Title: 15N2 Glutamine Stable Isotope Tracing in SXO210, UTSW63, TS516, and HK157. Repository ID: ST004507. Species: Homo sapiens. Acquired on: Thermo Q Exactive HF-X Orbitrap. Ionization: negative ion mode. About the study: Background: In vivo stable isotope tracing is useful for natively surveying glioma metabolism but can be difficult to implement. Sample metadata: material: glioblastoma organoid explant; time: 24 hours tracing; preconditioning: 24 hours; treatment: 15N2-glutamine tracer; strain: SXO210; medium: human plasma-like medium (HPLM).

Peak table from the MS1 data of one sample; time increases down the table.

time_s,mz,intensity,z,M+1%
540,87.047,7.4e4,-,-
540,191.056,5.5e4,-,-
541,174.040,5.4e5,-,-
541,558.064,4.6e5,-,-
541,165.027,3.5e5,-,-
541,102.019,2.7e5,-,-
541,166.063,1.5e5,-,-
541,119.059,1.3e5,-,-
541,119.032,9.4e4,-,-
541,140.986,7.9e4,-,-
541,271.105,6.1e4,-,-
541,93.036,5.2e4,-,-
541,164.148,4.5e4,-,-
542,204.970,1.0e5,-,-
542,315.041,9.1e4,-,-
542,145.087,8.8e4,-,-
542,418.901,5.7e4,-,-
542,101.042,4.7e4,-,-
544,121.026,2.5e5,-,-
544,166.018,1.5e5,-,-
544,309.170,8.6e4,-,-
544,197.958,6.4e4,-,-
544,128.037,6.0e4,-,-
544,185.155,5.6e4,-,-
545,165.036,2.7e5,-,-
545,292.891,1.7e5,-,-
545,143.035,1.4e5,-,-
545,118.992,1.1e5,-,-
545,121.039,1.0e5,-,-
545,114.980,9.9e4,-,-
545,351.997,7.9e4,-,-
545,155.037,5.8e4,-,-
546,352.997,6.7e5,1,15
546,121.055,5.2e5,-,-
546,356.992,2.6e5,-,-
546,166.025,1.4e5,-,-
546,323.028,9.6e4,-,-
546,156.030,9.2e4,-,-
546,280.957,6.1e4,-,-
546,76.032,5.5e4,-,-
546,233.924,5.2e4,-,-
546,87.020,4.9e4,-,-
546,311.974,4.7e4,-,-
547,109.041,4.3e5,-,-
547,91.030,1.8e5,-,-
547,333.059,1.6e5,-,-
547,142.996,1.6e5,-,-
547,137.035,1.3e5,-,-
547,374.978,9.0e4,-,-
547,125.035,7.6e4,-,-
547,225.007,5.5e4,-,-
547,339.927,4.9e4,-,-
548,72.009,7.5e4,-,-
548,164.728,4.1e4,-,-
549,165.057,6.4e5,-,-
549,159.030,1.7e5,-,-
549,154.966,8.0e4,-,-
549,149.944,7.8e4,-,-
549,130.087,7.7e4,-,-
549,323.037,6.7e4,-,-
549,238.994,6.3e4,-,-
549,96.971,6.0e4,-,-
550,369.983,5.1e5,-,-
550,130.051,3.0e5,-,-
550,385.957,2.2e5,-,-
550,139.975,8.5e4,-,-
550,269.248,7.0e4,-,-
550,127.040,5.6e4,-,-
550,221.066,5.5e4,-,-
550,425.949,4.7e4,-,-
550,384.959,4.4e4,-,-
550,139.004,4.0e4,-,-
552,78.959,5.7e5,-,-
552,165.010,1.9e5,-,-
552,335.017,1.7e5,-,-
552,167.997,1.6e5,-,-
552,291.083,1.2e5,-,-
552,368.985,8.5e4,-,-
552,451.986,7.1e4,-,-
552,164.996,7.0e4,-,-
552,101.080,5.1e4,-,-
553,246.968,3.2e5,-,-
553,348.998,2.7e5,1,29
553,324.945,2.6e5,-,-
553,121.026,1.7e5,-,-
553,250.994,1.2e5,-,-
553,396.865,5.5e4,-,-
553,258.006,5.0e4,-,-
554,606.074,2.9e5,-,-
554,607.071,2.1e5,-,-
554,137.996,1.8e5,-,-
554,261.073,1.7e5,-,-
554,172.998,9.9e4,-,-
554,170.997,8.6e4,-,-
554,302.533,7.5e4,-,-
554,337.898,7.3e4,-,-
554,278.929,7.2e4,-,-
554,370.986,6.8e4,-,-
555,169.098,8.0e4,-,-
555,233.154,5.6e4,-,-
555,312.172,5.3e4,-,-
555,119.025,3.8e4,-,-
556,121.027,2.1e5,-,-
556,148.051,1.1e5,-,-
556,165.578,1.0e5,-,-
556,105.046,5.4e4,-,-
556,154.087,5.2e4,-,-
556,94.038,4.8e4,-,-
556,90.010,4.8e4,-,-
557,118.041,7.7e4,-,-
557,156.944,6.4e4,-,-
557,297.153,6.2e4,-,-
557,177.040,6.1e4,-,-
557,133.014,5.4e4,-,-
557,242.961,4.5e4,-,-
557,255.238,4.2e4,-,-
559,155.947,7.8e4,-,-
559,225.062,6.2e4,-,-
559,108.021,5.0e4,-,-
559,169.087,4.0e4,-,-
560,147.030,6.3e5,-,-
560,121.054,4.6e5,-,-
560,181.014,3.0e5,-,-
560,99.045,5.4e4,-,-
560,141.055,4.7e4,-,-
561,83.025,3.8e5,-,-
561,77.040,3.5e5,-,-
561,229.012,3.0e5,-,-
561,94.030,9.3e4,-,-
561,139.007,6.8e4,-,-
561,199.134,6.4e4,-,-
561,115.015,4.9e4,-,-
561,141.048,4.5e4,-,-
561,280.903,4.3e4,-,-
562,73.029,4.6e5,-,-
562,418.901,7.7e4,-,-
562,238.994,6.8e4,-,-
562,174.962,5.8e4,-,-
562,127.076,5.3e4,-,-
562,139.051,4.1e4,-,-
563,292.891,3.7e5,-,-
563,310.902,2.5e5,-,-
563,181.009,2.5e5,-,-
563,370.869,2.1e5,-,-
563,225.246,1.9e5,-,-
563,233.924,1.6e5,-,-
563,292.946,9.5e4,-,-
563,344.958,8.2e4,-,-
563,196.983,8.0e4,-,-
563,234.921,7.8e4,-,-
563,136.040,7.0e4,-,-
563,347.040,6.9e4,-,-
563,118.969,6.9e4,-,-
564,119.011,1.7e5,-,-
564,85.029,1.1e5,-,-
564,135.045,8.9e4,-,-
564,116.072,7.7e4,-,-
564,326.982,4.5e4,-,-
564,90.028,4.3e4,-,-
566,121.004,4.1e5,-,-
566,132.057,2.0e5,-,-
566,99.009,1.3e5,-,-
566,130.041,1.2e5,-,-
566,136.051,1.1e5,-,-
566,92.025,9.7e4,-,-
566,110.036,8.9e4,-,-
566,124.051,8.5e4,-,-
566,150.067,8.3e4,-,-
566,269.212,6.9e4,-,-
566,120.057,6.5e4,-,-
566,162.020,5.7e4,-,-
566,133.052,4.5e4,-,-
566,120.021,4.3e4,-,-
566,97.029,3.8e4,-,-
566,155.071,3.8e4,-,-
567,160.025,9.4e4,-,-
567,236.918,7.0e4,-,-
567,209.934,6.7e4,-,-
567,130.087,6.6e4,-,-
567,166.027,6.5e4,-,-
567,166.014,6.3e4,-,-
567,170.997,5.5e4,-,-
567,184.938,5.1e4,-,-
567,93.009,4.7e4,-,-
568,259.022,6.9e5,-,-
568,77.040,2.6e5,-,-
568,322.986,1.2e5,-,-
568,134.036,1.2e5,-,-
568,86.025,1.2e5,-,-
568,123.056,9.3e4,-,-
568,71.014,6.8e4,-,-
568,107.025,6.0e4,-,-
568,156.994,5.8e4,-,-
568,303.003,5.3e4,-,-
568,149.944,4.8e4,-,-
568,123.904,4.1e4,-,-
569,346.993,4.8e5,-,-
569,208.934,4.6e5,-,-
569,114.936,1.5e5,-,-
569,168.030,5.5e4,-,-
